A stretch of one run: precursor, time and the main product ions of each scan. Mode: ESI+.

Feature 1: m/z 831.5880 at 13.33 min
[(831.5973, 100), (828.5632, 18), (523.3228, 15), (719.4654, 13), (249.0738, 11), (267.0865, 10), (720.4738, 10), (545.3115, 9), (721.4857, 8), (827.5548, 7)]

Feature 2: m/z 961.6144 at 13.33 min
[(958.6570, 100), (961.6234, 100), (349.1264, 68), (959.6608, 65), (406.1861, 21), (901.5982, 17), (350.1304, 15), (331.1180, 15), (303.1197, 13), (367.1343, 13)]

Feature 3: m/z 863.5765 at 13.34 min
[(863.5832, 100), (861.5705, 75), (311.1122, 19), (860.5674, 13), (351.1074, 12), (859.5616, 10), (803.5608, 10), (305.0986, 9), (293.0986, 9), (861.4843, 8)]

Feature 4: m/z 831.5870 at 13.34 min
[(831.5943, 100), (828.5641, 16), (719.4620, 13), (541.2269, 10), (267.0837, 9), (829.5923, 8), (356.0659, 8), (549.2556, 7), (355.0684, 7), (720.4797, 7)]

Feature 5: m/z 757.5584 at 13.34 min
[(757.5655, 100), (645.4435, 20), (646.4564, 13), (320.1529, 12), (515.3850, 11), (431.2643, 10), (355.0758, 7), (275.1460, 7), (755.4747, 6), (533.3173, 6)]

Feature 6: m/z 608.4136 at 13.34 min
[(608.4210, 100), (605.4254, 14), (606.5861, 9), (605.5594, 9), (605.3706, 7), (605.6359, 6), (240.9513, 5), (237.1568, 5), (606.2332, 5), (606.4233, 4)]

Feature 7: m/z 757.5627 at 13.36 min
[(757.5690, 100), (515.3782, 19), (431.2507, 10), (432.2385, 8), (645.4381, 7), (319.1306, 5), (516.3818, 5), (646.4470, 5), (403.2496, 5), (285.0067, 4)]

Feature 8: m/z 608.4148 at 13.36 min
[(608.4200, 100), (606.4230, 11), (605.4172, 11), (571.4322, 5), (586.3231, 4), (98.0586, 4), (589.4600, 4), (606.5123, 3), (312.2815, 3), (604.5654, 3)]

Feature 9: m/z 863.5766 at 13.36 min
[(861.5721, 100), (863.5840, 79), (311.1138, 20), (351.1089, 17), (860.5953, 16), (802.5566, 16), (293.1009, 13), (587.2231, 13), (265.1070, 12), (803.5628, 12)]

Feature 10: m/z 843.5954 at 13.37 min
[(843.6072, 100), (565.2460, 67), (503.2462, 59), (566.2493, 31), (783.5826, 19), (504.2444, 16), (522.2498, 15), (761.6119, 12), (785.5855, 11), (567.2491, 10)]

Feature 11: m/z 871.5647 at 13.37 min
[(871.5710, 100), (593.2703, 92), (592.2643, 68), (594.2798, 51), (533.2563, 49), (815.5689, 40), (760.5206, 32), (323.1151, 31), (534.2588, 29), (360.1496, 26)]

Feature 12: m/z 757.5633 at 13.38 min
[(757.5707, 100), (645.4432, 15), (515.3817, 14), (431.2547, 11), (646.4497, 10), (516.3799, 7), (432.2408, 6), (533.3218, 4), (561.3909, 4), (543.3760, 4)]

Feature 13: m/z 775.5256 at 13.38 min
[(775.5345, 100), (663.4101, 15), (664.4167, 6), (666.4192, 5), (719.4617, 3), (265.0748, 3), (283.0761, 3), (551.2934, 3), (173.1532, 3), (190.1191, 3)]

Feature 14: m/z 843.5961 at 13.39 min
[(843.6060, 100), (565.2440, 57), (503.2466, 51), (521.2499, 21), (504.2491, 21), (783.5834, 21), (566.2470, 20), (305.1464, 13), (567.2538, 8), (731.4807, 8)]

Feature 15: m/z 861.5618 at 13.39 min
[(861.5670, 100), (311.1125, 54), (858.6063, 41), (859.6083, 38), (549.2475, 30), (802.5488, 24), (351.1057, 21), (293.1035, 19), (237.1050, 18), (581.2802, 18)]

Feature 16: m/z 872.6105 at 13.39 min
[(872.6227, 100), (870.6065, 33), (593.2784, 27), (592.2681, 16), (323.1176, 16), (533.2567, 13), (760.4974, 13), (594.2762, 12), (420.1964, 11), (305.1096, 9)]

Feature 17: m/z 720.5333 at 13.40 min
[(720.5418, 100), (452.3017, 35), (280.1537, 24), (453.3157, 16), (234.1514, 15), (718.4055, 14), (324.1444, 11), (340.1713, 11), (235.1466, 10), (564.4307, 10)]

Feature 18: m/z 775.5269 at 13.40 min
[(775.5325, 100), (663.4090, 18), (664.4103, 10), (665.4136, 5), (285.0975, 4), (267.0860, 4), (773.5801, 4), (551.2811, 4), (717.5251, 3), (607.3481, 3)]

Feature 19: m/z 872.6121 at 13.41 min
[(872.6185, 100), (870.6049, 40), (592.2688, 13), (305.1024, 12), (323.1132, 10), (593.2738, 10), (420.1987, 9), (812.5994, 9), (815.5625, 8), (813.6111, 7)]

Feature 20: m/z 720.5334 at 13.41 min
[(720.5430, 100), (452.3018, 23), (234.1506, 15), (392.2790, 15), (608.4203, 14), (564.4280, 11), (393.2802, 10), (128.0691, 9), (453.3034, 9), (718.5091, 9)]

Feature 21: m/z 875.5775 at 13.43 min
[(875.5861, 100), (873.6197, 42), (872.6183, 40), (323.1124, 35), (815.5616, 11), (700.4737, 8), (813.6099, 8), (871.5816, 8), (816.5770, 7), (593.2669, 7)]

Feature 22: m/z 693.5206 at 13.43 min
[(693.5253, 100), (411.2736, 10), (691.4711, 7), (311.2942, 5), (412.2797, 4), (689.5882, 3), (369.2329, 3), (571.3319, 3), (578.3461, 3), (255.2442, 3)]

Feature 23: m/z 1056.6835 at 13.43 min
[(1056.6941, 100), (997.6827, 20), (462.2030, 12), (370.2008, 12), (996.6759, 11), (463.2194, 11), (444.1984, 9), (445.2040, 9), (417.2123, 7), (398.2006, 7)]

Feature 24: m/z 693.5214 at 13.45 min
[(693.5286, 100), (411.2704, 8), (691.4573, 7), (412.2753, 5), (353.2321, 4), (690.4766, 4), (653.3274, 3), (689.5823, 3), (267.0877, 3), (690.6147, 3)]

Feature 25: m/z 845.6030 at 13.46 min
[(845.6089, 100), (565.2429, 87), (843.6028, 74), (503.2424, 66), (843.5465, 66), (566.2452, 34), (504.2458, 28), (491.2132, 17), (279.0860, 14), (842.6524, 14)]

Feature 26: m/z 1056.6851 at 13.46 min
[(1056.6945, 100), (444.2059, 18), (996.6783, 13), (462.2205, 9), (997.6799, 8), (416.2026, 7), (426.1920, 7), (445.2046, 6), (181.1099, 6), (478.3216, 5)]

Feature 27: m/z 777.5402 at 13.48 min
[(777.5460, 100), (775.5307, 68), (267.0854, 36), (663.4021, 14), (285.0927, 10), (605.4070, 7), (664.4117, 7), (221.0819, 7), (497.3011, 6), (665.4177, 5)]

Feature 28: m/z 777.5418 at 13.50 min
[(777.5482, 100), (775.5303, 27), (497.3064, 18), (521.3112, 8), (267.0872, 7), (498.3120, 4), (663.4045, 4), (249.0743, 4), (313.2724, 3), (664.4023, 3)]

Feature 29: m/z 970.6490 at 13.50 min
[(970.6611, 100), (418.1866, 18), (910.6339, 14), (400.1794, 11), (911.6453, 9), (354.1678, 7), (146.1168, 7), (968.6343, 7), (116.1126, 6), (122.0953, 5)]

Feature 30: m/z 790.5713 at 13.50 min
[(790.5795, 100), (548.3895, 15), (788.6069, 12), (323.1090, 12), (287.2146, 12), (787.0453, 10), (203.1123, 10), (787.6221, 10), (786.5443, 9), (465.2517, 9)]

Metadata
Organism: Cyanobacteria
MS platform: maXis
Preparation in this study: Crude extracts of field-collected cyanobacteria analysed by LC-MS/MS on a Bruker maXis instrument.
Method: maXis LC-MS/MS
Material: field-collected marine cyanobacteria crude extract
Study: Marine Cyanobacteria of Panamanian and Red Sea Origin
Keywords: cyanobacteria
Accession: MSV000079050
